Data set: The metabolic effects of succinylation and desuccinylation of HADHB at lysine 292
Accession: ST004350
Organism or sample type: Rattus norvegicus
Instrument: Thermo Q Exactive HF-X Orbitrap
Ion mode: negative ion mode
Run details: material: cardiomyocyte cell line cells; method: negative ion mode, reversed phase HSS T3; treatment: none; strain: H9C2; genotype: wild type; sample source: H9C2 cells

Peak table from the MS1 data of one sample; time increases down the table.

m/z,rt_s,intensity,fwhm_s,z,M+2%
528.883,45,4.1e6,5,-,-
368.753,45,4.1e6,13,-,-
404.685,45,3.4e6,4,-,-
346.773,45,3.3e6,4,-,-
522.638,45,3.3e6,4,-,-
344.778,45,3.1e6,5,-,-
526.884,45,3.0e6,6,-,-
494.652,45,2.8e6,4,-,-
390.709,45,2.8e6,5,-,-
566.582,45,2.8e6,4,-,-
370.750,45,2.8e6,12,-,-
456.653,45,2.8e6,4,-,-
398.695,45,2.3e6,4,-,-
493.654,45,1.8e6,3,-,-
250.842,45,1.5e6,14,-,-
544.626,46,6.2e6,4,-,-
468.924,46,6.1e6,4,-,-
225.985,46,6.0e6,6,-,-
427.706,46,4.8e6,4,-,-
414.961,46,4.0e6,4,-,-
530.880,46,2.9e6,3,-,-
147.048,46,2.8e6,5,-,-
174.088,46,2.2e6,4,-,-
227.982,46,2.0e6,13,-,-
299.879,46,2.0e6,6,-,-
644.798,46,2.0e6,3,-,-
170.901,46,2.0e6,13,-,-
139.984,46,6.9e6,3,-,-
472.919,46,4.0e6,8,-,-
366.777,46,3.1e6,13,-,-
130.061,46,2.9e6,3,-,-
168.027,46,2.7e6,6,-,-
172.014,46,2.6e6,6,-,-
219.034,46,2.2e6,5,-,-
341.903,46,2.1e6,7,-,-
368.776,46,1.7e6,10,-,-
297.882,46,1.6e6,4,-,-
401.858,46,1.6e6,3,-,-
133.013,47,6.6e6,4,-,-
361.866,47,6.1e6,3,-,-
